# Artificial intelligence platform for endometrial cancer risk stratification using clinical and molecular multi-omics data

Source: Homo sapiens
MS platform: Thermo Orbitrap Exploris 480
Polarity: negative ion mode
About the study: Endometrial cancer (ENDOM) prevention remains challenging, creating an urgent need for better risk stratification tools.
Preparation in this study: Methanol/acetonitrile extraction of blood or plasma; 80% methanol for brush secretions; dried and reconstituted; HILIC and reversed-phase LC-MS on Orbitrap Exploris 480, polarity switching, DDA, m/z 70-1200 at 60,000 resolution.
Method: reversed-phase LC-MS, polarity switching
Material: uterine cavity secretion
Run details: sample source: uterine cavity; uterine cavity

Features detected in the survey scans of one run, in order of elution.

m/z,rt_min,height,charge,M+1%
89.024,6.16,3.4e6,-,-
554.217,6.16,3.0e6,1,29
387.026,6.16,1.4e6,1,11
197.020,6.16,1.1e6,-,-
199.134,6.16,7.4e5,-,-
576.199,6.16,6.3e5,-,-
197.118,6.16,5.6e5,-,-
259.155,6.16,4.1e5,-,-
413.200,6.16,4.1e5,-,-
149.061,6.16,3.8e5,-,-
152.035,6.16,3.8e5,-,-
96.970,6.17,1.5e6,-,-
126.996,6.17,6.9e5,-,-
539.250,6.18,4.3e5,-,-
421.060,6.18,4.0e5,-,-
459.141,6.19,6.4e5,1,27
443.171,6.20,1.0e6,1,24
268.068,6.20,4.4e5,-,-
213.023,6.21,1.8e6,1,10
335.101,6.21,1.3e6,1,17
159.103,6.21,6.6e5,-,-
225.077,6.21,4.0e5,-,-
271.155,6.22,5.8e5,-,-
266.018,6.27,1.9e6,2,27
224.093,6.27,5.6e5,-,-
323.234,6.27,4.1e5,-,-
215.129,6.28,3.6e6,1,11
237.111,6.28,5.3e5,-,-
253.135,6.29,1.3e6,1,20
443.171,6.31,1.3e6,-,-
484.733,6.31,8.5e5,-,-
163.076,6.31,6.1e5,-,-
171.139,6.32,2.6e6,1,9
89.024,6.34,3.3e6,-,-
183.102,6.34,1.1e6,-,-
259.010,6.34,6.5e5,2,22
139.113,6.34,5.5e5,-,-
260.177,6.34,5.5e5,-,-
663.230,6.34,4.5e5,-,-
264.991,6.34,3.8e5,-,-
121.029,6.35,4.3e6,-,-
103.040,6.35,1.3e6,-,-
96.970,6.35,1.2e6,-,-
369.228,6.35,1.0e6,1,20
221.082,6.35,9.6e5,-,-
406.182,6.35,7.6e5,-,-
217.048,6.35,7.3e5,-,-
234.038,6.35,7.2e5,-,-
105.071,6.35,5.0e5,-,-
647.235,6.35,4.5e5,-,-
342.228,6.35,4.2e5,-,-
327.154,6.36,2.5e6,1,15
224.166,6.36,1.7e6,-,-
507.341,6.36,1.5e6,1,32
346.161,6.36,1.2e6,1,13
300.135,6.36,1.2e6,-,-
414.226,6.36,1.0e6,1,27
181.160,6.36,1.0e6,-,-
310.163,6.36,9.3e5,-,-
243.160,6.36,8.1e5,-,-
198.186,6.36,7.2e5,-,-
403.260,6.36,6.7e5,-,-
775.679,6.36,6.7e5,-,-
629.225,6.36,6.1e5,1,34
428.164,6.36,5.2e5,-,-
302.132,6.36,5.1e5,-,-
373.140,6.36,5.0e5,-,-
313.067,6.36,3.8e5,-,-
444.174,6.36,3.8e5,-,-
340.144,6.36,3.7e5,-,-
286.202,6.37,4.1e6,1,16
316.188,6.37,3.0e6,1,19
83.025,6.37,3.0e6,-,-
289.169,6.37,2.6e6,-,-
313.213,6.37,2.6e6,1,24
291.166,6.37,8.8e5,-,-
299.197,6.37,8.4e5,-,-
272.187,6.37,7.2e5,-,-
253.192,6.37,6.5e5,-,-
386.212,6.38,2.8e6,1,20
101.061,6.38,9.3e5,-,-
249.112,6.38,6.3e5,-,-
357.221,6.38,4.0e5,-,-
166.051,6.39,5.3e5,-,-
385.169,6.40,5.2e5,-,-
227.129,6.41,1.6e6,1,16
296.186,6.41,1.0e6,1,25
227.108,6.42,4.3e6,1,15
253.135,6.42,1.2e6,-,-
522.190,6.42,9.2e5,1,28
183.139,6.42,8.0e5,-,-
173.118,6.42,5.1e5,-,-
177.128,6.43,3.7e6,1,13
437.055,6.43,1.4e6,1,24
357.185,6.43,1.3e6,1,19
517.167,6.43,8.2e5,1,20
411.119,6.43,6.5e5,-,-
421.148,6.43,5.2e5,-,-
438.138,6.45,3.2e6,1,20
383.161,6.45,9.7e5,1,23
78.959,6.45,8.9e5,-,-
679.261,6.45,6.1e5,1,43
673.186,6.45,5.2e5,-,-
213.150,6.46,8.6e5,1,13
413.200,6.47,2.7e6,1,29
369.174,6.47,2.6e6,1,19
327.181,6.47,4.2e5,-,-
371.201,6.47,4.1e5,-,-
96.970,6.49,1.1e6,-,-
188.111,6.49,9.6e5,-,-
606.118,6.49,4.9e5,1,27
293.176,6.49,4.5e5,-,-
211.134,6.50,3.7e6,-,-
229.144,6.50,2.8e6,1,13
351.217,6.50,2.2e6,1,20
355.174,6.50,1.9e6,1,20
333.207,6.50,1.6e6,1,23
315.196,6.50,1.4e6,1,20
197.118,6.50,9.3e5,1,12
358.148,6.50,4.9e5,-,-
167.144,6.50,4.5e5,-,-
433.221,6.50,4.4e5,-,-
271.207,6.50,3.9e5,-,-
199.134,6.51,9.8e5,1,11
435.236,6.52,9.7e5,1,26
309.207,6.52,5.1e5,-,-
653.223,6.52,4.8e5,1,34
129.092,6.53,1.3e6,-,-
411.237,6.53,7.7e5,1,17
246.075,6.55,4.8e5,2,36
219.114,6.55,4.0e5,-,-
556.233,6.56,4.5e5,1,29
267.114,6.57,7.0e5,-,-
83.025,6.58,2.7e6,-,-
226.181,6.58,1.4e6,-,-
263.628,6.58,6.6e5,2,45
301.203,6.59,1.0e6,-,-
327.135,6.59,3.7e5,-,-
448.307,6.60,3.6e6,1,33
545.138,6.60,2.2e6,1,28
501.174,6.60,1.8e6,1,26
151.113,6.60,1.6e6,-,-
425.080,6.60,1.3e6,1,26
329.062,6.60,8.5e5,-,-
297.051,6.60,7.1e5,-,-
177.092,6.60,5.6e5,-,-
321.095,6.60,5.5e5,-,-
428.055,6.60,5.5e5,-,-
507.083,6.60,4.7e5,-,-
411.064,6.60,4.5e5,-,-
324.070,6.61,2.2e6,-,-
523.156,6.61,1.6e6,1,23
587.214,6.61,1.6e6,1,36
346.052,6.61,1.6e6,1,15
176.144,6.61,1.1e6,-,-
465.249,6.61,1.1e6,1,27
319.033,6.61,8.7e5,-,-
298.166,6.61,8.6e5,-,-
260.177,6.61,5.8e5,-,-
277.048,6.61,5.7e5,-,-
285.989,6.61,4.4e5,-,-
221.082,6.61,3.9e5,-,-
383.243,6.62,6.2e5,-,-
212.137,6.62,4.7e5,-,-
141.092,6.63,2.1e6,1,8
241.144,6.63,1.1e6,1,15
418.202,6.63,8.3e5,-,-
645.256,6.63,5.4e5,1,45
333.129,6.63,4.5e5,-,-
167.144,6.63,4.1e5,-,-
253.144,6.64,2.8e6,1,17
197.155,6.64,6.2e5,-,-
335.148,6.64,5.0e5,-,-
338.122,6.64,4.3e5,-,-
647.235,6.64,4.0e5,-,-
223.134,6.65,1.9e6,1,13
221.118,6.65,1.7e6,1,12
96.960,6.65,1.7e6,-,-
511.291,6.65,1.3e6,1,30
103.040,6.65,1.0e6,-,-
211.095,6.67,8.0e5,-,-
256.192,6.68,1.9e6,1,16
613.359,6.68,1.4e6,1,43
432.192,6.68,3.9e5,-,-
83.025,6.69,2.6e6,-,-
309.156,6.69,1.9e6,1,18
70.250,6.69,3.8e5,-,-
383.161,6.70,3.9e6,1,24
163.113,6.70,3.7e6,1,12
78.959,6.70,3.4e6,-,-
253.134,6.70,1.4e6,1,16
70.139,6.70,1.1e6,-,-
337.155,6.70,8.6e5,1,32
735.225,6.70,7.6e5,1,31
292.080,6.70,6.5e5,-,-
351.145,6.70,6.5e5,1,23
395.083,6.70,5.4e5,-,-
295.109,6.70,4.8e5,-,-
294.072,6.70,4.7e5,-,-
287.072,6.70,4.4e5,-,-
